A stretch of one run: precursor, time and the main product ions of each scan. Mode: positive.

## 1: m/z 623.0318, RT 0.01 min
93.056, 9
103.007, 6
248.974, 6
269.936, 9
287.948, 5
290.925, 9
291.935, 12
297.730, 9
332.930, 9
333.955, 6
336.947, 8
349.961, 10
351.956, 16
352.044, 7
353.954, 5
371.971, 9
378.938, 8
393.974, 28
394.973, 9
411.982, 9
413.979, 10
414.966, 9
415.976, 14
433.985, 8
442.861, 8
475.994, 19
477.992, 26
479.007, 6
492.866, 8
520.002, 7
540.003, 100
541.002, 24
558.013, 34
559.017, 6
609.304, 7
623.032, 96

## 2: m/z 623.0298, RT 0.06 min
125.996, 9
204.984, 7
229.955, 8
250.070, 7
269.931, 11
287.942, 7
289.941, 14
290.043, 8
291.935, 8
307.954, 6
329.966, 5
331.961, 6
350.938, 8
351.953, 7
352.977, 8
353.956, 11
354.952, 10
373.959, 9
393.968, 19
395.967, 9
413.976, 15
414.989, 5
415.978, 23
416.958, 7
455.985, 43
457.980, 15
475.993, 20
477.991, 29
478.987, 7
493.994, 7
528.548, 8
540.007, 95
541.011, 9
549.485, 7
558.013, 27
623.032, 100

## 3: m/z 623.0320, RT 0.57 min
167.997, 12
244.229, 12
244.894, 11
269.945, 12
287.940, 8
290.933, 11
291.010, 11
310.907, 12
336.951, 8
351.956, 22
353.952, 13
354.935, 7
355.225, 12
373.959, 12
379.011, 11
391.979, 12
395.968, 21
407.018, 12
413.975, 16
415.976, 9
455.987, 28
457.977, 14
461.843, 12
475.994, 34
477.992, 34
493.995, 8
495.985, 8
508.990, 11
519.993, 8
540.007, 76
541.022, 12
542.013, 13
558.017, 16
559.014, 10
560.000, 8
623.033, 100

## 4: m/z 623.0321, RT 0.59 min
123.998, 9
128.095, 9
167.995, 8
204.955, 9
227.921, 7
229.003, 9
238.973, 8
243.944, 8
246.921, 9
291.935, 9
311.956, 10
331.953, 14
351.959, 19
393.964, 21
394.972, 13
395.977, 11
413.978, 9
415.974, 14
430.360, 9
433.984, 8
453.961, 9
455.990, 10
457.979, 12
475.994, 22
477.990, 29
478.985, 9
496.012, 8
519.998, 7
540.004, 100
541.005, 19
558.019, 33
559.017, 8
561.969, 9
563.525, 10
573.721, 9
623.033, 82

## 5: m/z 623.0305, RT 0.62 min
103.006, 8
161.014, 9
168.007, 7
182.972, 8
232.970, 7
268.003, 8
269.929, 6
270.983, 7
287.948, 7
289.939, 9
290.004, 6
291.932, 6
292.930, 10
311.944, 9
317.124, 8
331.948, 20
333.947, 8
349.972, 9
351.955, 6
353.956, 9
366.923, 9
373.961, 12
393.970, 9
415.975, 21
416.960, 10
455.985, 12
456.982, 12
475.991, 24
477.990, 15
540.003, 68
540.066, 9
541.002, 11
558.015, 27
579.363, 11
620.459, 9
623.031, 100

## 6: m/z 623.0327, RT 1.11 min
125.989, 11
126.065, 8
127.990, 8
136.068, 11
172.079, 11
183.020, 8
186.965, 9
205.981, 8
212.100, 10
243.940, 9
247.996, 10
248.068, 9
290.341, 10
310.067, 9
331.953, 11
346.117, 11
349.974, 9
351.962, 13
370.963, 9
393.977, 16
415.975, 14
417.962, 10
419.151, 8
441.144, 9
455.984, 15
456.967, 11
459.885, 9
470.233, 14
475.992, 21
477.985, 24
538.368, 9
540.003, 82
541.013, 9
558.015, 13
558.073, 9
623.029, 100

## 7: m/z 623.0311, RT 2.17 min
70.929, 11
125.995, 12
167.937, 11
207.986, 14
225.008, 11
229.955, 13
230.972, 12
248.977, 13
266.913, 11
269.939, 19
289.949, 16
290.937, 11
309.952, 14
311.949, 13
331.958, 17
333.965, 11
351.958, 16
353.952, 24
361.003, 11
393.970, 15
395.961, 13
399.967, 11
413.974, 33
415.967, 23
437.982, 11
455.991, 31
475.996, 23
477.987, 58
540.006, 78
540.997, 13
550.226, 11
558.014, 26
559.010, 15
563.898, 13
621.479, 11
623.032, 100

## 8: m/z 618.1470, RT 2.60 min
97.024, 16
106.073, 14
112.053, 17
143.079, 16
167.943, 14
207.990, 19
244.133, 20
261.064, 15
268.924, 18
269.932, 16
309.951, 15
323.156, 20
329.961, 15
349.312, 15
350.066, 17
351.112, 17
351.958, 16
371.974, 23
393.961, 29
414.044, 18
415.978, 25
431.139, 16
431.849, 17
451.817, 21
455.072, 15
472.853, 17
475.986, 23
477.993, 43
496.013, 15
536.888, 18
539.614, 18
540.010, 100
540.081, 26
558.013, 49
575.193, 15
615.202, 20

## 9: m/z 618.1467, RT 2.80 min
72.033, 32
81.036, 32
127.087, 36
150.092, 32
153.100, 29
171.074, 44
207.989, 39
217.006, 28
260.156, 34
301.125, 36
308.120, 32
314.172, 30
316.134, 33
316.201, 29
325.053, 38
351.953, 32
356.046, 32
357.172, 33
360.061, 28
369.039, 29
371.055, 28
391.971, 30
412.038, 32
413.983, 43
425.966, 31
432.045, 43
454.226, 31
458.138, 38
462.131, 43
475.992, 35
477.988, 41
505.028, 29
540.004, 100
558.017, 81
560.024, 32
618.152, 58

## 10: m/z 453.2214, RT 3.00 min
110.023, 13
110.068, 13
112.114, 12
120.082, 35
139.037, 16
140.045, 11
140.111, 12
142.049, 13
164.106, 10
167.135, 14
168.061, 12
187.076, 11
192.096, 12
200.132, 10
204.108, 12
205.095, 10
213.106, 11
215.138, 31
220.089, 10
220.109, 12
224.091, 14
228.144, 13
238.106, 100
239.110, 23
240.075, 12
240.106, 12
253.125, 10
257.123, 11
259.013, 10
337.185, 12
338.032, 12
338.175, 12
359.958, 11
392.107, 14
420.136, 12
435.186, 10

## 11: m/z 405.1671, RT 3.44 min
110.070, 8
112.078, 9
118.039, 9
120.086, 11
129.114, 16
130.062, 9
133.100, 11
136.051, 9
144.871, 10
146.057, 9
151.121, 11
173.070, 18
174.069, 9
174.109, 9
187.079, 9
204.134, 11
212.062, 12
216.003, 9
216.061, 11
216.089, 100
217.088, 16
218.123, 10
226.113, 11
230.154, 10
233.104, 12
238.132, 9
263.111, 11
264.099, 10
274.100, 10
277.109, 10
300.110, 10
301.164, 9
303.154, 9
326.143, 12
338.162, 11
343.231, 9

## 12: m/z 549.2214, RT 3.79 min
60.917, 7
117.057, 7
120.078, 9
129.102, 13
130.069, 7
134.099, 7
139.039, 21
143.115, 8
157.135, 8
171.108, 8
173.129, 7
186.120, 15
188.067, 11
209.008, 8
222.190, 7
224.055, 9
228.147, 9
239.118, 8
245.118, 8
249.086, 8
255.160, 7
256.161, 7
260.147, 8
265.153, 8
268.273, 7
278.156, 8
285.941, 8
285.985, 8
286.104, 100
286.177, 8
287.109, 18
288.115, 7
308.080, 7
365.299, 7
368.139, 10
465.216, 8

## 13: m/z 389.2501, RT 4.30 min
83.058, 9
95.063, 14
110.077, 10
123.116, 11
149.023, 80
149.044, 11
162.075, 11
165.098, 10
167.089, 18
169.114, 11
172.996, 13
174.111, 15
176.029, 11
179.107, 14
187.049, 12
190.123, 9
192.978, 11
193.244, 8
205.126, 10
226.903, 9
229.058, 9
233.189, 10
239.933, 14
261.145, 11
270.930, 11
275.134, 11
296.898, 11
298.156, 13
314.176, 10
321.155, 9
327.020, 8
332.214, 9
333.164, 12
363.110, 9
387.206, 9
389.252, 100

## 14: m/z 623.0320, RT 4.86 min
105.987, 12
114.971, 12
124.000, 12
125.995, 19
127.987, 10
173.129, 10
191.958, 16
201.970, 12
227.265, 11
228.978, 10
271.971, 10
285.949, 13
287.951, 11
305.102, 10
311.948, 14
329.213, 10
331.953, 11
350.997, 11
355.143, 10
377.068, 10
411.979, 13
415.976, 37
426.890, 11
434.982, 10
440.860, 10
455.984, 22
456.073, 11
472.996, 10
475.992, 16
477.985, 25
540.003, 100
541.003, 13
548.275, 11
558.015, 35
603.021, 10
623.031, 74

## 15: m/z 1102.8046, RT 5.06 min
266.076, 11
274.093, 7
352.951, 8
365.272, 7
383.191, 8
452.007, 7
480.927, 8
500.973, 7
523.405, 7
525.855, 8
533.274, 10
540.912, 44
541.915, 12
542.912, 36
543.914, 12
544.283, 7
560.895, 55
561.897, 16
562.895, 100
563.899, 34
563.992, 8
564.895, 50
565.889, 12
565.939, 7
580.903, 10
580.915, 15
584.071, 9
584.873, 8
714.837, 7
809.744, 7
867.263, 8
909.319, 7
947.879, 8
970.510, 10
1055.840, 9
1071.061, 7

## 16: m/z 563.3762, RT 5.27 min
113.059, 15
137.043, 12
147.109, 8
159.072, 10
171.072, 8
172.990, 10
185.169, 8
198.986, 13
206.050, 11
216.871, 8
230.942, 12
230.978, 13
243.059, 13
252.114, 8
267.073, 9
285.924, 19
293.023, 8
337.159, 10
337.196, 9
353.231, 14
367.925, 12
372.032, 13
374.228, 10
388.842, 8
396.148, 10
412.899, 10
413.064, 15
413.796, 9
414.767, 12
444.297, 13
451.061, 9
469.001, 7
473.134, 11
491.116, 11
549.313, 11
563.380, 100

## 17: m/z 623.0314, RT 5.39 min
95.086, 15
114.080, 14
131.003, 14
190.092, 15
194.095, 17
207.997, 14
243.785, 14
249.112, 16
257.209, 16
290.933, 17
300.705, 15
310.011, 16
319.000, 16
328.914, 16
330.936, 15
331.957, 24
336.944, 14
349.189, 16
351.974, 16
353.959, 27
369.197, 17
373.964, 26
387.206, 15
391.978, 15
393.972, 68
395.701, 14
415.975, 31
418.293, 17
456.991, 15
475.993, 38
477.991, 75
540.006, 100
541.002, 32
558.015, 53
559.009, 16
623.028, 67

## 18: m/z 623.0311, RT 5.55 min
104.108, 15
125.994, 11
142.016, 12
168.002, 13
173.126, 14
228.973, 11
245.941, 10
266.933, 11
272.932, 11
302.075, 15
309.122, 13
330.947, 15
331.960, 15
333.955, 12
349.200, 11
349.972, 10
367.175, 11
393.976, 27
406.734, 10
415.338, 11
455.995, 24
458.988, 15
459.983, 11
472.080, 11
476.010, 16
477.985, 50
511.432, 15
537.193, 10
539.831, 13
540.008, 100
541.004, 17
558.014, 23
559.009, 11
592.494, 11
621.418, 66
623.032, 99

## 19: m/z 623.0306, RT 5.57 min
110.067, 10
145.187, 9
151.033, 9
170.051, 11
185.998, 10
195.160, 11
202.117, 10
248.983, 9
274.929, 10
287.975, 10
288.157, 10
290.690, 12
290.954, 11
291.938, 15
332.946, 9
351.957, 10
354.939, 11
374.978, 10
391.968, 11
393.967, 31
394.966, 12
395.965, 11
411.978, 10
415.965, 12
416.347, 11
421.090, 10
475.991, 24
477.982, 25
492.968, 10
533.054, 11
538.013, 11
540.003, 100
558.014, 40
621.090, 11
621.417, 87
623.032, 75

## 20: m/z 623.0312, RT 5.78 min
85.034, 17
103.054, 14
207.044, 14
227.994, 14
264.273, 19
265.270, 18
266.281, 15
271.942, 16
282.280, 46
288.932, 17
291.935, 15
307.214, 15
349.975, 15
350.938, 15
352.963, 17
393.968, 26
415.976, 26
427.314, 16
455.985, 20
476.001, 26
477.990, 38
487.730, 14
514.764, 15
523.060, 17
539.375, 16
540.012, 81
541.010, 17
542.003, 14
543.005, 17
558.018, 39
606.384, 21
609.202, 14
620.403, 15
621.148, 18
621.417, 17
623.032, 100

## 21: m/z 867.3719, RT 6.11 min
106.087, 3
118.989, 3
119.091, 2
249.891, 2
267.284, 3
285.249, 2
307.147, 3
326.194, 3
329.188, 2
368.044, 2
386.791, 3
390.090, 3
406.204, 3
432.234, 2
437.193, 12
437.245, 2
438.196, 4
439.208, 3
440.347, 2
449.222, 2
452.239, 2
452.755, 3
453.167, 100
453.236, 3
454.172, 24
454.252, 3
455.168, 9
456.169, 4
456.206, 4
457.000, 3
457.173, 3
470.345, 2
547.019, 2
605.544, 2
725.212, 2
794.925, 2

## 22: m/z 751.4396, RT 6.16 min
119.087, 10
127.087, 8
159.095, 8
184.070, 13
189.088, 6
201.098, 7
203.104, 6
205.038, 9
314.200, 9
318.024, 8
324.308, 9
327.153, 7
333.359, 8
335.216, 6
337.230, 6
386.748, 8
398.831, 7
410.237, 6
437.032, 8
437.193, 100
437.698, 6
438.204, 30
439.207, 7
441.201, 6
453.161, 6
465.228, 7
470.271, 6
516.271, 6
518.012, 8
520.018, 7
601.454, 6
654.382, 6
670.972, 8
693.327, 6
711.333, 6
713.158, 8

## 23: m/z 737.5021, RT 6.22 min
164.012, 10
164.927, 17
176.066, 10
184.076, 38
187.079, 10
235.108, 11
240.161, 11
262.912, 12
283.151, 11
291.219, 25
291.945, 11
296.905, 10
312.255, 15
314.137, 10
320.194, 10
335.191, 11
342.845, 15
386.756, 13
411.108, 16
413.275, 9
427.992, 12
437.193, 65
438.197, 42
451.171, 12
493.150, 14
509.973, 12
516.245, 12
564.876, 12
602.982, 10
644.016, 29
682.993, 11
694.983, 15
699.298, 9
730.898, 10
734.551, 10
737.504, 100

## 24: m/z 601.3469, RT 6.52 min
87.911, 2
129.105, 2
149.819, 2
155.010, 2
157.098, 2
166.893, 2
175.123, 2
194.090, 2
221.743, 2
229.825, 2
241.793, 2
257.126, 3
279.223, 2
282.278, 8
293.956, 2
300.283, 3
301.179, 2
311.156, 2
318.343, 2
320.187, 2
321.918, 2
322.272, 12
323.115, 4
323.159, 100
323.273, 3
324.164, 16
325.165, 6
326.370, 2
335.151, 2
337.127, 2
339.286, 4
365.177, 2
394.164, 2
466.546, 2
547.302, 2
599.282, 2

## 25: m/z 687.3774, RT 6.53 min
153.078, 10
184.078, 11
249.068, 16
253.274, 10
255.042, 11
262.248, 14
271.123, 13
283.024, 12
289.985, 14
309.199, 11
317.140, 12
321.244, 14
322.257, 14
323.150, 31
323.182, 12
324.172, 20
335.152, 28
336.154, 13
337.159, 13
353.161, 43
373.190, 11
385.131, 10
389.250, 10
393.832, 12
409.190, 100
409.259, 16
410.188, 25
428.193, 11
453.297, 10
459.109, 10
569.368, 13
590.999, 11
595.221, 10
595.292, 14
661.332, 12
662.339, 12

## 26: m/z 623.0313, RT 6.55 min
86.103, 13
185.949, 19
212.923, 13
233.004, 13
245.941, 26
247.899, 13
250.912, 13
270.975, 15
282.271, 13
291.938, 16
301.178, 21
322.266, 41
323.157, 19
323.278, 24
325.164, 17
340.294, 13
347.183, 13
347.283, 14
350.963, 23
354.203, 17
354.271, 16
374.951, 16
393.976, 35
398.981, 13
415.966, 15
455.981, 23
457.981, 16
477.988, 37
493.105, 13
540.008, 96
542.833, 13
547.093, 13
558.016, 31
602.020, 14
621.419, 20
623.030, 100

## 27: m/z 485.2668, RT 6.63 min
118.091, 15
145.998, 8
164.007, 7
173.142, 14
175.107, 8
176.993, 8
184.111, 10
209.120, 11
224.135, 9
227.139, 11
233.189, 8
249.263, 7
282.276, 7
284.253, 8
289.184, 11
307.210, 7
323.171, 7
323.235, 10
325.271, 22
326.787, 7
336.083, 7
344.078, 10
347.261, 9
350.703, 10
365.260, 9
370.026, 9
372.158, 8
398.986, 7
424.290, 7
427.224, 32
428.284, 10
445.235, 100
446.235, 14
448.102, 11
460.158, 8
461.190, 18

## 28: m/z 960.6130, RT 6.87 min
86.094, 10
167.022, 12
200.135, 10
204.091, 15
294.218, 9
301.288, 12
327.351, 12
339.071, 13
339.285, 56
340.293, 26
340.372, 11
366.132, 9
388.905, 13
408.267, 10
421.258, 9
462.293, 43
463.297, 10
480.306, 100
480.359, 15
481.317, 21
481.385, 14
482.361, 41
483.367, 11
493.025, 9
518.261, 11
522.001, 11
524.275, 9
549.322, 9
586.321, 12
693.370, 11
704.073, 9
803.089, 9
807.981, 11
864.993, 15
870.943, 10
900.117, 12

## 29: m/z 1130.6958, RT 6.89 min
178.150, 10
279.065, 10
307.918, 8
325.132, 9
339.296, 21
340.286, 11
399.236, 11
419.265, 10
443.728, 12
445.262, 9
461.745, 9
462.292, 17
463.300, 12
473.528, 12
476.268, 9
480.308, 100
480.365, 9
480.997, 9
481.311, 76
481.385, 10
482.362, 15
483.367, 14
541.070, 9
544.353, 8
545.351, 9
579.353, 9
592.329, 10
673.374, 16
675.387, 9
723.259, 8
729.060, 12
755.313, 8
837.037, 9
842.250, 8
932.501, 9
1091.179, 10

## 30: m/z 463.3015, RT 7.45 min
95.045, 14
111.041, 11
127.038, 9
133.104, 8
135.031, 10
145.100, 6
172.061, 8
179.059, 10
188.064, 14
189.052, 11
193.938, 11
204.134, 11
208.132, 6
209.080, 8
230.954, 12
232.125, 8
237.158, 12
262.074, 8
272.155, 10
274.149, 13
294.133, 9
302.151, 9
321.240, 8
333.033, 7
343.319, 9
352.175, 13
353.201, 12
365.303, 7
374.221, 8
378.207, 8
384.293, 6
406.257, 12
439.205, 10
458.271, 6
461.361, 7
463.303, 100

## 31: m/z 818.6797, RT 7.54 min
125.058, 5
142.123, 6
174.986, 6
182.155, 5
184.074, 100
185.083, 12
186.074, 6
242.282, 8
300.281, 5
326.266, 6
331.160, 5
364.984, 7
379.186, 6
386.099, 6
392.295, 6
425.388, 4
451.246, 5
453.233, 5
457.126, 5
458.138, 4
462.181, 5
550.306, 5
562.284, 7
575.832, 8
607.544, 5
633.618, 6
659.345, 5
705.001, 5
711.349, 5
721.239, 5
723.394, 4
774.444, 4
779.093, 4
784.178, 6
798.729, 4
815.682, 5

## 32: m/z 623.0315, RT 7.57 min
105.991, 15
112.120, 16
115.024, 15
121.100, 18
133.060, 16
149.950, 14
155.069, 15
184.075, 56
206.975, 15
252.275, 15
282.276, 16
291.945, 14
309.965, 15
319.221, 21
320.230, 17
321.233, 21
323.254, 81
324.260, 24
335.263, 17
341.213, 23
351.971, 15
352.962, 14
385.240, 15
391.978, 22
393.166, 19
393.973, 34
439.408, 14
450.988, 17
477.988, 32
501.318, 15
540.008, 100
541.011, 17
558.014, 32
619.440, 14
620.376, 19
623.030, 75

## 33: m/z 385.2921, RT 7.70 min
77.037, 5
77.942, 4
94.950, 4
99.115, 6
149.098, 4
159.115, 11
184.143, 4
189.162, 3
192.956, 4
193.152, 5
197.078, 4
209.123, 7
212.117, 5
215.024, 5
249.256, 4
251.055, 4
251.140, 5
252.907, 4
254.138, 4
254.826, 4
263.069, 4
264.270, 10
265.121, 5
283.241, 6
286.136, 4
308.218, 5
318.240, 6
318.276, 4
324.326, 6
327.077, 7
342.208, 4
343.183, 5
350.316, 5
354.338, 4
360.652, 4
385.292, 100

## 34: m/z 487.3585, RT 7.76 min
123.114, 10
150.131, 9
152.059, 8
161.074, 8
165.057, 11
172.058, 7
179.072, 9
180.092, 7
184.075, 6
191.094, 8
193.087, 9
194.112, 13
197.078, 5
230.151, 9
232.130, 6
235.059, 7
237.139, 11
242.279, 8
246.231, 6
281.174, 7
281.234, 7
282.730, 6
285.275, 10
293.132, 9
305.289, 7
309.150, 7
341.296, 10
358.142, 9
369.161, 9
375.194, 8
394.286, 7
399.259, 9
407.339, 9
477.229, 5
484.351, 9
487.361, 100

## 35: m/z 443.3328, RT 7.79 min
93.067, 5
95.088, 6
107.084, 6
109.100, 7
117.072, 5
142.946, 7
149.098, 5
159.118, 5
162.970, 5
166.079, 7
167.104, 6
181.115, 5
182.125, 6
194.120, 6
205.092, 5
208.069, 6
213.135, 8
215.069, 5
220.838, 5
224.940, 5
235.093, 5
260.182, 6
279.158, 8
283.258, 8
283.312, 7
284.276, 11
295.324, 7
300.281, 5
316.236, 6
317.337, 6
340.320, 14
341.327, 10
371.181, 6
377.384, 7
399.216, 5
443.333, 100

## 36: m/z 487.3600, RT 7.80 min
107.967, 7
112.051, 10
129.049, 6
135.114, 9
137.059, 14
151.077, 6
154.048, 8
181.052, 9
194.115, 9
208.126, 9
216.980, 6
225.074, 10
230.196, 10
234.977, 6
239.967, 6
242.143, 8
259.160, 6
275.164, 8
288.052, 8
289.133, 9
290.256, 6
299.139, 8
311.254, 7
321.764, 8
329.776, 6
339.203, 7
357.154, 6
371.162, 7
379.093, 6
413.218, 5
431.156, 8
471.320, 7
484.425, 5
485.239, 6
485.305, 6
487.359, 100

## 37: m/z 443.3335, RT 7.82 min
85.064, 6
95.084, 5
102.096, 6
103.096, 7
121.030, 8
123.116, 5
139.108, 5
146.158, 7
156.090, 7
163.152, 5
165.089, 7
179.069, 6
181.122, 12
184.181, 5
185.080, 6
194.118, 6
209.119, 8
210.084, 5
216.178, 6
224.028, 6
247.977, 6
255.236, 7
279.155, 8
283.264, 12
284.269, 5
285.266, 9
290.205, 5
300.298, 13
309.080, 6
340.325, 7
377.160, 6
405.248, 6
425.323, 6
440.413, 6
441.415, 6
443.333, 100

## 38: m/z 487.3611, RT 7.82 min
56.963, 7
107.047, 9
123.112, 4
126.056, 9
133.070, 8
134.977, 7
144.084, 10
146.110, 9
152.081, 8
176.950, 8
182.077, 11
184.070, 7
193.098, 9
216.962, 6
219.217, 13
225.089, 8
231.087, 7
240.001, 8
258.859, 5
260.147, 9
290.209, 6
314.207, 5
315.173, 8
323.332, 5
353.171, 10
356.005, 7
357.300, 6
359.193, 8
372.185, 6
386.170, 5
388.153, 7
399.343, 7
415.261, 7
483.198, 5
484.487, 7
487.361, 100

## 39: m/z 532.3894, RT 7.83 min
79.062, 35
93.861, 37
115.071, 40
117.090, 42
137.078, 34
137.131, 34
153.127, 77
157.122, 41
160.099, 32
166.124, 38
171.136, 71
175.134, 56
179.139, 32
184.086, 41
197.153, 48
205.109, 43
208.149, 41
216.763, 35
221.137, 39
222.146, 33
233.001, 39
233.204, 34
242.279, 35
260.159, 42
261.097, 34
262.206, 41
264.162, 36
267.191, 37
272.847, 35
290.211, 100
343.234, 39
379.209, 39
389.223, 33
413.254, 34
426.315, 37
532.383, 79

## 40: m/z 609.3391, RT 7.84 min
80.946, 9
85.912, 8
86.096, 7
105.074, 7
109.101, 6
136.007, 7
138.134, 7
177.133, 7
184.069, 10
226.032, 6
277.159, 7
293.149, 7
294.270, 7
301.143, 6
309.101, 9
309.216, 7
321.242, 9
322.267, 8
330.198, 7
337.243, 6
345.178, 6
376.257, 6
394.271, 6
425.387, 6
427.412, 6
438.401, 9
449.357, 8
455.241, 7
467.370, 9
468.372, 6
476.322, 9
499.206, 6
502.084, 6
540.423, 6
548.307, 5
609.339, 100

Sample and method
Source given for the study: Homo sapiens
Mass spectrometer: maXis
Preparation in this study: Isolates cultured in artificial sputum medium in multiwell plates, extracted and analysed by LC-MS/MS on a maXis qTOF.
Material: culture
Medium: artificial sputum medium
Data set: CF Strains ASM Media
Accession: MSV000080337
